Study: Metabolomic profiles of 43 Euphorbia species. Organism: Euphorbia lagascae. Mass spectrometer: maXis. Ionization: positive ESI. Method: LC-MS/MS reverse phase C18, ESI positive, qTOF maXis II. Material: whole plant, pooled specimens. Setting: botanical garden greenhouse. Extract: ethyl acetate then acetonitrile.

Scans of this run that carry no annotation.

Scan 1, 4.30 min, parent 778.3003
m/z: 161.060; Int: 28 / m/z: 177.055; Int: 17 / m/z: 178.055; Int: 3 / m/z: 193.086; Int: 100 / m/z: 194.088; Int: 7 / m/z: 263.089; Int: 4 / m/z: 353.103; Int: 4 / m/z: 743.265; Int: 3

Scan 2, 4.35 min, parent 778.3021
m/z: 133.064; Int: 4 / m/z: 161.060; Int: 36 / m/z: 177.053; Int: 12 / m/z: 193.085; Int: 100 / m/z: 194.088; Int: 7 / m/z: 263.092; Int: 5

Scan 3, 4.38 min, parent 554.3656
m/z: 107.085; Int: 62 / m/z: 133.100; Int: 77 / m/z: 135.082; Int: 52 / m/z: 149.098; Int: 70 / m/z: 277.155; Int: 81 / m/z: 295.171; Int: 79 / m/z: 311.161; Int: 87 / m/z: 313.177; Int: 74 / m/z: 345.172; Int: 97 / m/z: 346.170; Int: 100

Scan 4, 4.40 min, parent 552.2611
m/z: 131.048; Int: 13 / m/z: 299.166; Int: 8 / m/z: 309.147; Int: 6 / m/z: 311.161; Int: 12 / m/z: 327.157; Int: 24 / m/z: 329.168; Int: 7 / m/z: 345.168; Int: 100 / m/z: 346.168; Int: 10 / m/z: 387.179; Int: 70 / m/z: 388.181; Int: 7

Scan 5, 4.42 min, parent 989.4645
m/z: 253.121; Int: 13 / m/z: 267.177; Int: 15 / m/z: 277.158; Int: 76 / m/z: 278.161; Int: 10 / m/z: 295.168; Int: 100 / m/z: 313.179; Int: 76 / m/z: 329.177; Int: 12 / m/z: 355.191; Int: 31 / m/z: 371.183; Int: 39 / m/z: 373.199; Int: 26

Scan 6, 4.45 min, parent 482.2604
m/z: 269.189; Int: 32 / m/z: 285.184; Int: 93 / m/z: 286.187; Int: 47 / m/z: 287.200; Int: 57 / m/z: 297.184; Int: 45 / m/z: 305.210; Int: 41 / m/z: 315.195; Int: 66 / m/z: 316.197; Int: 32 / m/z: 333.206; Int: 100 / m/z: 334.208; Int: 55

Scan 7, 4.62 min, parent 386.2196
m/z: 95.086; Int: 1 / m/z: 105.070; Int: 2 / m/z: 159.118; Int: 1 / m/z: 169.083; Int: 6 / m/z: 187.096; Int: 5 / m/z: 192.081; Int: 27 / m/z: 193.083; Int: 2 / m/z: 197.080; Int: 2 / m/z: 351.219; Int: 2 / m/z: 386.221; Int: 100

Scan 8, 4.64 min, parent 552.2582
m/z: 131.051; Int: 5 / m/z: 281.152; Int: 5 / m/z: 299.163; Int: 7 / m/z: 327.160; Int: 22 / m/z: 329.176; Int: 4 / m/z: 345.169; Int: 100 / m/z: 346.170; Int: 16 / m/z: 369.171; Int: 4 / m/z: 387.180; Int: 77 / m/z: 388.185; Int: 12

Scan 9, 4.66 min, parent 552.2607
m/z: 299.164; Int: 7 / m/z: 313.178; Int: 5 / m/z: 327.158; Int: 33 / m/z: 345.170; Int: 100 / m/z: 346.172; Int: 11 / m/z: 371.185; Int: 5 / m/z: 387.179; Int: 94 / m/z: 388.184; Int: 11 / m/z: 415.212; Int: 9 / m/z: 552.268; Int: 6

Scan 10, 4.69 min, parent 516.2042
m/z: 85.028; Int: 3 / m/z: 123.120; Int: 2 / m/z: 173.125; Int: 2 / m/z: 181.123; Int: 2 / m/z: 209.134; Int: 2 / m/z: 284.178; Int: 2 / m/z: 393.166; Int: 2 / m/z: 456.179; Int: 2 / m/z: 499.315; Int: 3 / m/z: 516.204; Int: 100

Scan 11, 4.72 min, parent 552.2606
m/z: 131.048; Int: 8 / m/z: 267.176; Int: 4 / m/z: 299.168; Int: 7 / m/z: 327.159; Int: 26 / m/z: 345.168; Int: 100 / m/z: 346.171; Int: 7 / m/z: 371.185; Int: 5 / m/z: 387.179; Int: 82 / m/z: 388.180; Int: 9 / m/z: 415.216; Int: 7

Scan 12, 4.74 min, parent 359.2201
m/z: 121.102; Int: 6 / m/z: 139.112; Int: 10 / m/z: 143.086; Int: 10 / m/z: 145.103; Int: 8 / m/z: 161.095; Int: 35 / m/z: 163.112; Int: 10 / m/z: 203.145; Int: 8 / m/z: 281.189; Int: 22 / m/z: 299.200; Int: 100 / m/z: 300.205; Int: 16

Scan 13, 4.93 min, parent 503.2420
m/z: 131.049; Int: 28 / m/z: 201.127; Int: 13 / m/z: 249.159; Int: 6 / m/z: 253.124; Int: 8 / m/z: 267.172; Int: 7 / m/z: 277.156; Int: 100 / m/z: 278.158; Int: 11 / m/z: 295.168; Int: 56 / m/z: 313.178; Int: 45 / m/z: 355.197; Int: 7

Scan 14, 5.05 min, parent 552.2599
m/z: 175.109; Int: 5 / m/z: 267.170; Int: 5 / m/z: 299.164; Int: 11 / m/z: 309.149; Int: 5 / m/z: 327.160; Int: 25 / m/z: 345.170; Int: 100 / m/z: 346.174; Int: 10 / m/z: 387.177; Int: 94 / m/z: 388.181; Int: 10 / m/z: 415.212; Int: 22

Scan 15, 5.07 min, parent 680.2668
m/z: 128.116; Int: 17 / m/z: 137.058; Int: 23 / m/z: 161.059; Int: 19 / m/z: 321.117; Int: 20 / m/z: 322.117; Int: 13 / m/z: 451.151; Int: 52 / m/z: 452.159; Int: 18 / m/z: 483.181; Int: 100 / m/z: 484.179; Int: 18 / m/z: 543.199; Int: 37

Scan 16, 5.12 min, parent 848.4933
m/z: 131.049; Int: 6 / m/z: 253.122; Int: 7 / m/z: 277.158; Int: 47 / m/z: 295.168; Int: 100 / m/z: 296.171; Int: 11 / m/z: 313.180; Int: 42 / m/z: 355.187; Int: 25 / m/z: 373.199; Int: 36 / m/z: 503.238; Int: 28 / m/z: 504.239; Int: 6

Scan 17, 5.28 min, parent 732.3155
m/z: 105.033; Int: 17 / m/z: 177.054; Int: 100 / m/z: 178.060; Int: 32 / m/z: 293.150; Int: 29 / m/z: 311.163; Int: 33 / m/z: 353.173; Int: 12 / m/z: 357.132; Int: 26 / m/z: 413.196; Int: 15 / m/z: 655.281; Int: 14 / m/z: 732.318; Int: 12

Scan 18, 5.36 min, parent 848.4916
m/z: 267.175; Int: 10 / m/z: 277.158; Int: 55 / m/z: 295.168; Int: 100 / m/z: 296.169; Int: 15 / m/z: 313.176; Int: 53 / m/z: 355.189; Int: 44 / m/z: 372.182; Int: 11 / m/z: 373.199; Int: 53 / m/z: 503.240; Int: 40 / m/z: 521.252; Int: 9

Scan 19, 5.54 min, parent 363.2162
m/z: 109.101; Int: 3 / m/z: 181.123; Int: 5 / m/z: 201.091; Int: 7 / m/z: 209.082; Int: 4 / m/z: 283.162; Int: 7 / m/z: 298.191; Int: 23 / m/z: 330.218; Int: 100 / m/z: 331.219; Int: 19 / m/z: 363.213; Int: 11

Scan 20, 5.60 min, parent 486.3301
m/z: 128.118; Int: 100 / m/z: 129.120; Int: 6 / m/z: 313.270; Int: 26 / m/z: 314.275; Int: 13 / m/z: 469.283; Int: 4

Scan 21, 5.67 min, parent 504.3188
m/z: 89.061; Int: 5 / m/z: 133.089; Int: 7 / m/z: 177.108; Int: 5 / m/z: 239.147; Int: 6 / m/z: 407.334; Int: 100 / m/z: 408.340; Int: 15 / m/z: 424.361; Int: 54 / m/z: 425.367; Int: 7 / m/z: 469.337; Int: 7 / m/z: 504.312; Int: 6

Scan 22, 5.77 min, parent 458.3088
m/z: 128.116; Int: 26 / m/z: 261.222; Int: 34 / m/z: 265.157; Int: 18 / m/z: 283.170; Int: 19 / m/z: 301.211; Int: 19 / m/z: 311.165; Int: 56 / m/z: 369.243; Int: 29 / m/z: 387.252; Int: 60 / m/z: 405.263; Int: 94 / m/z: 423.273; Int: 100

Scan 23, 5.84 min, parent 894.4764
m/z: 191.108; Int: 4 / m/z: 299.199; Int: 37 / m/z: 300.206; Int: 8 / m/z: 311.164; Int: 14 / m/z: 329.174; Int: 23 / m/z: 330.179; Int: 3 / m/z: 371.185; Int: 100 / m/z: 372.185; Int: 12 / m/z: 376.245; Int: 27 / m/z: 541.220; Int: 4

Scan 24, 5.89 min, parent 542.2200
m/z: 93.070; Int: 3 / m/z: 107.089; Int: 3 / m/z: 119.084; Int: 4 / m/z: 121.098; Int: 3 / m/z: 133.099; Int: 5 / m/z: 145.103; Int: 3 / m/z: 177.163; Int: 5 / m/z: 481.196; Int: 4 / m/z: 482.204; Int: 4 / m/z: 542.222; Int: 100

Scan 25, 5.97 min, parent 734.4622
m/z: 109.100; Int: 4 / m/z: 191.105; Int: 11 / m/z: 243.137; Int: 7 / m/z: 257.151; Int: 4 / m/z: 271.203; Int: 7 / m/z: 281.187; Int: 6 / m/z: 299.200; Int: 100 / m/z: 300.203; Int: 12 / m/z: 376.245; Int: 72 / m/z: 377.249; Int: 11

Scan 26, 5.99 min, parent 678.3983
m/z: 137.132; Int: 11 / m/z: 181.050; Int: 5 / m/z: 231.101; Int: 5 / m/z: 249.111; Int: 9 / m/z: 295.167; Int: 4 / m/z: 313.179; Int: 19 / m/z: 331.190; Int: 100 / m/z: 332.193; Int: 11 / m/z: 348.215; Int: 24 / m/z: 349.207; Int: 6

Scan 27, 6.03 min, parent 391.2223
m/z: 133.102; Int: 6 / m/z: 149.023; Int: 36 / m/z: 167.034; Int: 6 / m/z: 313.178; Int: 8 / m/z: 315.193; Int: 10 / m/z: 331.189; Int: 100 / m/z: 332.196; Int: 19 / m/z: 373.219; Int: 6 / m/z: 373.250; Int: 7 / m/z: 391.220; Int: 17

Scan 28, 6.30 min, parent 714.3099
m/z: 106.028; Int: 29 / m/z: 124.040; Int: 100 / m/z: 249.163; Int: 21 / m/z: 267.174; Int: 38 / m/z: 277.159; Int: 56 / m/z: 295.169; Int: 48 / m/z: 313.179; Int: 25 / m/z: 337.180; Int: 21 / m/z: 520.233; Int: 35 / m/z: 714.304; Int: 83

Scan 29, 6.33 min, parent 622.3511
m/z: 128.118; Int: 100 / m/z: 269.183; Int: 7 / m/z: 279.173; Int: 9 / m/z: 293.175; Int: 4 / m/z: 293.184; Int: 4 / m/z: 297.186; Int: 9 / m/z: 312.162; Int: 4 / m/z: 315.196; Int: 4 / m/z: 545.306; Int: 12 / m/z: 546.311; Int: 6

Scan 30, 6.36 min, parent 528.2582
m/z: 283.168; Int: 11 / m/z: 301.177; Int: 13 / m/z: 311.163; Int: 8 / m/z: 329.178; Int: 15 / m/z: 353.138; Int: 6 / m/z: 389.191; Int: 17 / m/z: 395.217; Int: 7 / m/z: 451.208; Int: 100 / m/z: 451.275; Int: 6 / m/z: 452.210; Int: 14
